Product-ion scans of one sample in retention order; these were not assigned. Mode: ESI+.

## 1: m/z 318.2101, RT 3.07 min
strong (>30%): 159.1178
medium (5-30%): 86.1025 173.1324 72.0874 114.0970 102.0963 84.0868 143.1225 129.1077 130.0907 110.0760 160.1210 120.0853 147.1172 277.1332 116.0749
weak (<5%): 150.0626 128.1113 187.1139 170.0642 201.1306 136.0808 123.1223 87.0609 259.1236

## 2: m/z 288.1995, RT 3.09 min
strong (>30%): 129.1072 72.0872
medium (5-30%): 86.1026 143.1223 116.0761 132.1067 130.1101 157.1011
weak (<5%): 170.1004 110.0768 120.0859 84.0869

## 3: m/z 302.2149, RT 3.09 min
strong (>30%): 143.1225 86.1022 72.0873
medium (5-30%): 157.1383 120.0861 110.0779 84.0874 129.1068 132.1068 171.1177 130.0902 147.1182 144.1259 195.0947 231.1742 116.0744
weak (<5%): 84.0506 175.1257 156.0834 118.0905 187.1488 70.0722

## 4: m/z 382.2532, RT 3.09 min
strong (>30%): 110.0764 223.1595 178.1382
medium (5-30%): 173.1329 86.1022 251.1551 136.0808 138.0707 224.1633 111.0787 129.1080 206.1342
weak (<5%): 179.1408 84.0865 120.0861 147.1178 83.0671 130.0919 93.0504 382.2478 128.1118

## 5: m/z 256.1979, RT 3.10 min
strong (>30%): 256.1946 238.1836 220.1740
medium (5-30%): 239.1866 84.0864 110.0761 120.0856 96.0857
weak (<5%): 225.0593 124.1174 221.1779 107.0927 110.1014 122.1006 86.1026 218.1566 108.0870 132.0499 130.0884 94.0711

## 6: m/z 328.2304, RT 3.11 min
strong (>30%): 86.1019 215.1432 116.0760 70.0717 185.1686 183.1538 120.0857 84.0868 110.0762
medium (5-30%): 72.0876 132.0488 130.0903 229.1581 129.1073 136.0806 147.1173 105.0625 164.0991 197.1332 244.1133 84.0509 143.1205 187.1477 156.0810 216.1455 152.1136 123.0492 213.1648

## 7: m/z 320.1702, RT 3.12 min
strong (>30%): 86.1022 120.0854 143.1229 159.1181 70.0717 127.0920
medium (5-30%): 110.0770 84.0869 116.0752 136.0794 72.0879 113.0758 129.1075 104.0578 150.0647 155.0862 130.0910 263.1450 147.1165 173.1321 201.1285 148.1171 114.0944 177.1077 277.1325 133.0374 156.0801 121.0885

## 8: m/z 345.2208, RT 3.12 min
strong (>30%): 187.1120 86.1020 72.0876 201.1274 141.1068 84.0872
medium (5-30%): 169.1027 129.1072 142.0909 127.0921 166.0911 110.0763 132.1076 186.1264 136.0798 212.0949 147.1172 130.0918 229.1231 146.0647 70.0711 120.0852 188.0952 124.0811 170.0866 183.1167 155.1234 211.0899

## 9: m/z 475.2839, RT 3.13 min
strong (>30%): 187.1482 86.1025 215.1433 261.1484
medium (5-30%): 136.0805 143.1233 244.0967 148.0652 201.1288 120.0856 216.1027 185.0968 129.1066 188.1511 110.0766 200.1440 229.1230 197.1349 147.1164 171.1177 243.1393 102.0602 187.1138 173.1325 116.0773 251.1176 142.1266 183.1166

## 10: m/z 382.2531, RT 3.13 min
strong (>30%): 110.0764 223.1595 146.0644 178.1383
medium (5-30%): 192.0698 86.1026 120.0858 173.1319 136.0805 251.1539 129.1079 336.1963 224.1601 179.1400 138.0717 84.0865 147.1169 111.0792
weak (<5%): 116.0777 382.2490 155.0864 130.0896 147.0703 206.1311 156.0808 193.0711 84.0516 115.0917

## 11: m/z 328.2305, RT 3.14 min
strong (>30%): 229.1592 86.1019 215.1427 70.0714 116.0758 183.1529 120.0861 185.1696 136.0813 110.0771
medium (5-30%): 129.1084 84.0863 72.0872 130.0912 147.1173 169.1396 146.0657 156.0844 119.0549 132.0503 230.1611 173.1317 130.0714 211.1508 158.0650 197.1352 167.0943 74.0672

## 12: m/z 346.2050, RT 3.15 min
strong (>30%): 187.1118 86.1028 201.1277 72.0871 132.1072 204.1800 84.0863 247.1324 120.0866
medium (5-30%): 142.0907 110.0763 212.0966 146.0653 169.1018 141.1065 155.1217 188.0953 130.0919 170.0871 129.1074 147.1169 267.2128 229.1196 166.0890 136.0812 70.0721 143.1232 183.1189

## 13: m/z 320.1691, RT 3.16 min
strong (>30%): 120.0856 116.0760
medium (5-30%): 177.1080 110.0759 86.1023 132.1067 159.1173 84.0865 173.1331 219.1375 143.1232 129.1075 146.0646 72.0875 70.0714 127.0905 148.1178 121.0892 130.0909 113.0767 156.0822 266.0374 136.0813
weak (<5%): 130.0697 187.1123 147.1194 126.0963 238.0408

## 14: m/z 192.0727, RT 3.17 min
strong (>30%): 146.0650 128.0546
medium (5-30%): 132.0493 147.0683 118.0703
weak (<5%): 129.0547

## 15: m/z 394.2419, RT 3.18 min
strong (>30%): 86.1022 185.1690 136.0806 279.1382 120.0854
medium (5-30%): 70.0715 182.0863 72.0872 110.0762 129.1070 146.0643 181.1008 266.0354 116.0748 234.1183 165.0588 280.1405 186.1733 84.0863 130.0921 87.1056 213.1640 121.0890 147.1168 157.1363 281.1524 155.0851 183.1552

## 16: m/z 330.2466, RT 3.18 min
strong (>30%): 86.1024 136.0805 185.1697 229.1584 72.0874 70.0717 169.1386
medium (5-30%): 215.1432 173.1326 233.1539 231.1742 120.0858 132.1071 128.1123 91.0602 187.1485 119.0544 110.0771 146.0651 137.0836 129.1072 213.1633 74.0666 261.1323 197.1325 87.1044 116.0769 84.0861

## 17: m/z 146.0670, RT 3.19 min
strong (>30%): 128.0544 146.0645
medium (5-30%): 129.0520 91.0604 117.0621 105.0494 130.0482
weak (<5%): 118.0684 119.0549 101.0441

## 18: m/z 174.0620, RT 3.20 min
strong (>30%): 128.0544 146.0645 132.0495
medium (5-30%): 129.0538 104.0545 91.0599 118.0699
weak (<5%): 105.0499 147.0675

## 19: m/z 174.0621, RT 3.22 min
strong (>30%): 128.0542 146.0646 132.0493
medium (5-30%): 129.0536 91.0598 104.0542 118.0694 147.0670
weak (<5%): 117.0624 105.0534

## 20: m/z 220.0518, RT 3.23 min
strong (>30%): 146.0648 128.0535
medium (5-30%): 202.0212 160.0794 184.0110 174.0290 147.0659 132.0497 130.0700 115.0609 120.0870 84.0867 144.0475 107.0527 129.0566 91.0619 186.0294 103.0601 145.0587
weak (<5%): 210.0482 143.0774 117.0740

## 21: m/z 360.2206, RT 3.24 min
strong (>30%): 86.1025 120.0857 72.0882 201.1286 132.1059 197.1335 143.1218 243.1374 70.0715 185.1701 247.1154 102.0604 116.0754
medium (5-30%): 110.0757 129.1068 84.0508 84.0864 136.0820 229.1207 150.0616 130.0925 146.0646 263.1438 147.1175 130.0548 186.0648 249.1295 216.1273

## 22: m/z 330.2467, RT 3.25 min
strong (>30%): 86.1025 185.1697 169.1384 70.0719 72.0872
medium (5-30%): 217.1590 231.1743 215.1431 136.0803 120.0864 110.0762 213.1625 197.1320 129.1070 87.1048 118.0921
weak (<5%): 147.1189 170.1407 84.0876 229.1600 173.1332 146.0670 312.0153 183.1556 130.0917 123.0482 187.1475

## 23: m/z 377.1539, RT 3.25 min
strong (>30%): 243.0919 377.1489
medium (5-30%): 244.0944 172.0916 216.0817 200.0868 120.0858 159.0959 245.0969 86.1024
weak (<5%): 129.1077 359.1384 198.0714 130.0914 84.0861

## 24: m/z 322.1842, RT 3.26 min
strong (>30%): 120.0861 129.1079 166.0907
medium (5-30%): 177.1076 116.0759 86.1030 72.0870 110.0764 84.0861 121.0894 147.1189 164.1127 223.1110 130.0914 159.0975 170.0644 132.0862 130.0696 70.0708 146.0652 266.0356 187.1487 136.0794 132.1073 143.1245 113.0761 157.1046
weak (<5%): 195.0932

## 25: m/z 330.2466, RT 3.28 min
strong (>30%): 86.1020 185.1690 72.0876
medium (5-30%): 169.1391 110.0760 120.0862 231.1754 70.0717 136.0812 84.0865 268.1331 130.0908 171.1532 197.1335 130.0701 129.1072 201.1267 151.0542 173.1346 147.1181 217.1571 213.1627 107.0542 215.1412 116.0753
weak (<5%): 170.0637 84.0483 87.1046

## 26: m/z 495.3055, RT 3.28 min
strong (>30%): 495.2987
medium (5-30%): 466.2719 478.2717 467.2759 155.1227 421.2143 452.2562 112.1169 225.0950
weak (<5%): 350.1781 479.2754 129.1436 453.2596 422.2193 253.0891 100.0815 229.2059 271.1001 136.0806 213.0941 368.1891 324.1629 84.0866 169.1385 438.2379 171.1537 468.2784 351.1798

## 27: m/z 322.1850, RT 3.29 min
strong (>30%): 120.0857 129.1075
medium (5-30%): 72.0873 166.0910 116.0759 110.0766 84.0871 86.1021 164.1116 177.1068 159.0975 132.0867 130.0694 136.0797 170.0627 130.0916 121.0903 70.0709 103.0602
weak (<5%): 147.1163 167.0970 156.0825 157.0996 187.1486 150.0604 146.1019 177.0598 244.1700

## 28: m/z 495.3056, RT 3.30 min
strong (>30%): 495.2984
medium (5-30%): 466.2723 478.2723 421.2148 155.1225 467.2751 452.2566 225.0947 112.1171
weak (<5%): 350.1780 129.1434 100.0810 479.2748 253.0901 422.2174 271.1002 453.2603 229.2059 213.0946 84.0868 324.1625 171.1537 438.2409 169.1379 368.1902 98.1013 226.0983 136.0802

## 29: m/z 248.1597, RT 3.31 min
strong (>30%): 225.0950 155.1227
medium (5-30%): 112.1173 84.0870 210.0714 226.0983 131.0536 113.0765 120.0629 107.0541 91.0595 182.0764 179.0895 103.0592 119.0548 197.1006 207.0849 104.0671 211.0786 178.0808
weak (<5%): 156.1263 229.2066 212.1792 129.1425 197.1322 163.0433 197.0635 153.1075

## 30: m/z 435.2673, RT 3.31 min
strong (>30%): 86.1022 185.1688 227.1059 159.0957 199.1118 129.1065 204.1386 141.1068 120.0862 173.1324 318.1790 303.1011 215.1428 84.0872
medium (5-30%): 110.0768 136.0797 329.1865 130.0907 147.1173 70.0712 272.1801 431.2623 72.0866 132.0850 144.0850 170.0625 340.1864 187.1114

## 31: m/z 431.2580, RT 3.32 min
strong (>30%): 177.0592 86.1023 145.0333 159.0956 229.1587 143.1230
medium (5-30%): 173.1326 243.1377 149.0650 141.1076 215.1440 132.1064 171.1175 197.1329 70.0715 129.1070 229.1226 201.1283 187.0764 187.1479 120.0862 102.0601 169.1387 72.0876 147.1166 110.0774 303.0981 178.0619

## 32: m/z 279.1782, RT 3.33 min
strong (>30%): 86.1022 120.0858
medium (5-30%): 166.0900 191.0754 103.0604 121.0884 84.0864 110.0766
weak (<5%): 69.0742 87.1047 167.0894 107.0543 105.0507 130.0923

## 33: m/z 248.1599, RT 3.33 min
strong (>30%): 225.0951 155.1227
medium (5-30%): 112.1173 84.0865 210.0720 107.0542 113.0761 226.0988 131.0539 91.0598 182.0769 119.0545 120.0628 207.0858 103.0604 179.0889 104.0670 211.0760
weak (<5%): 156.1267 178.0826 129.1438 197.0667 120.0837 163.0434 121.0691 229.2066 154.0839 212.1782

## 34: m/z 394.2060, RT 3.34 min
strong (>30%): 120.0856 277.1219 136.0801 166.0910 201.1270 229.1579 86.1026
medium (5-30%): 231.1162 110.0763 84.0502 102.0600 188.0783 70.0713 72.0875 129.1077 84.0864 130.0913 243.1385 229.1223 147.1168 116.0754 164.0740 104.0568 143.1221 233.1005 197.1323 233.1326 170.0672

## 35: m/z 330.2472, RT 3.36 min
strong (>30%): 173.1335 86.1023 171.1541
medium (5-30%): 72.0870 120.0855 128.1119 231.1733 84.0869 132.1080 130.0934
weak (<5%): 201.1273 110.0771 174.1357 199.1490 147.1188 185.1702 129.1106

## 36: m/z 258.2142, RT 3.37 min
strong (>30%): 240.1998 258.2103 222.1887
medium (5-30%): 241.2024
weak (<5%): 223.1914 81.0762

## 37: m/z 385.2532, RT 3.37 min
strong (>30%): 229.1587 129.1082 136.0809 86.1024 70.0714
medium (5-30%): 120.0858 110.0767 215.1436 230.1629 143.1217 159.0963 84.0864 201.1272 157.1004 116.0765 72.0869 244.1698 156.0806 157.1393 121.0714 91.0611 130.0708 132.1068 197.1340
weak (<5%): 383.2095 119.0540 121.0875 132.0856

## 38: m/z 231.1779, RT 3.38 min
strong (>30%): 72.0871
medium (5-30%): 86.1028 132.1081 213.0968
weak (<5%): 211.0814 84.0858

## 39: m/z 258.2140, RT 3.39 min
strong (>30%): 240.1995 222.1892 258.2107
medium (5-30%): 241.2028 95.0910
weak (<5%): 81.0764 223.1945 110.0767

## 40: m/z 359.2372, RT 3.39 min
strong (>30%): 86.1025 200.1437 155.1229 183.1172 141.1071 120.0857
medium (5-30%): 169.1379 166.0905 188.0751 132.1073 110.0764 70.0719 132.0863 201.1296 138.0955 130.0919 159.0954 216.1173 229.1617 129.1078 116.0758 84.0866 143.1221 212.0938 142.1124 187.1126 229.1201 146.0637

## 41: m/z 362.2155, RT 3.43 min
strong (>30%): 86.1024 201.1281 120.0861 169.1376 70.0712 141.1062 263.1442 136.0798 156.1069
medium (5-30%): 155.1226 132.1068 149.0645 129.1066 110.0765 183.1183 215.1429 84.0861 159.0963 72.0877 166.0920 188.0747 156.0836 289.1307 200.1450 116.0747 229.1225 213.1270 219.1544

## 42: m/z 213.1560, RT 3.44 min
strong (>30%): 135.1217 93.0756
medium (5-30%): 79.0601 107.0897 133.1055 91.0602 105.0753 136.1272 105.0496 149.1371 83.0541 109.0703
weak (<5%): 97.0702 81.0750 77.0450 121.1067 131.0918

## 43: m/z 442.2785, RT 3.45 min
strong (>30%): 206.1217 442.2723
medium (5-30%): 205.1377 277.1955 207.1249 276.2106 294.2213 425.2460 107.0543 220.1375 223.1480
weak (<5%): 72.0871 149.0646 278.1982

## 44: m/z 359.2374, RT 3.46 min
strong (>30%): 200.1440 86.1023 155.1225 141.1069 183.1168 201.1277
medium (5-30%): 132.1070 120.0856 166.0900 289.1293 156.1071 138.0956 110.0763 129.1082 171.1161 110.0283 215.1433 130.0915 113.1130 188.0745 87.0608 70.0718 325.1825 136.0818 279.1721 98.0281 159.0987 213.1280

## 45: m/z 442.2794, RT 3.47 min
strong (>30%): 206.1219
medium (5-30%): 205.1379 277.1954 207.1250 276.2109 107.0545 294.2215 425.2467 220.1373 72.0870
weak (<5%): 149.0647 223.1483 278.1982

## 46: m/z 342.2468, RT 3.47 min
strong (>30%): 229.1588 86.1025 183.1535 70.0713
medium (5-30%): 120.0849 110.0768 199.1840 230.1616 187.1477 211.1484 156.0815 185.1676 84.0870 183.1189 132.1074 130.0917 147.1177 194.0999 159.0983 129.1063 245.1895 231.1744
weak (<5%): 143.1232 201.1282 170.0646 136.0812 74.0670 184.1582

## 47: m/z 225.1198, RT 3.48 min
strong (>30%): 163.0629 162.0591 119.0901 137.1012
medium (5-30%): 91.0598 108.0866 133.1053 105.0742 135.0673 145.0532 161.1005 130.0701 151.1170 184.9764 164.0638 135.0884 149.0467 110.0754 149.1022 135.1241 147.0864 95.0918 107.0562 174.9904 81.0773 134.0644 148.0439 145.1058

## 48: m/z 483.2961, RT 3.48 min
strong (>30%): 481.2635 136.0807 185.0958 213.0905 197.1328 296.1267
medium (5-30%): 442.3054 86.1020 294.1842 120.0861 314.1379 169.1371 129.1075 147.1174 246.1844 187.1492 70.0716 110.0766 159.0951 143.1229 393.2530 84.0870 244.0606 195.1179 171.1169 130.0910 249.1639 181.1025

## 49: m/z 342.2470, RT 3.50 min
strong (>30%): 86.1023 183.1540 229.1587 185.1696 70.0719
medium (5-30%): 72.0871 245.1908 110.0767 199.1842 120.0853 211.1488 84.0869 230.1628 114.0981
weak (<5%): 231.1737 184.1571 132.1065 213.1637 87.1045 136.0805 129.1070 196.1006 130.0919 116.0762

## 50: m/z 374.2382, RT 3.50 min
strong (>30%): 86.1023 157.1386 243.1375 197.1325 132.1071
medium (5-30%): 215.1431 120.0859 143.1227 102.0598 84.0859 110.0759 147.1176 116.0756 169.1384 158.1413 185.1329 84.0503 136.0807 130.0904 129.1081 189.1285 87.1044
weak (<5%): 70.0727 343.2366 129.0722 198.1339 261.1481 242.1553

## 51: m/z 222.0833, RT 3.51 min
strong (>30%): 162.0597
medium (5-30%): 144.0484 134.0651 107.0547 116.0547 148.0445 163.0620

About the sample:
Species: Mus musculus
Mass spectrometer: impact
Extract: 50% methanol
Time: day 17 post-infection
Latitude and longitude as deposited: 32.84 N, 117.26 W
Health: Chagas disease (infected)
Method: LC-MS C18 positive ESI, maXis Impact
Material: feces
Infection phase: post
Treatment: Trypanosoma cruzi infection (CL+Luc)
Keywords: Chagas, fecal, Trypanosoma cruzi
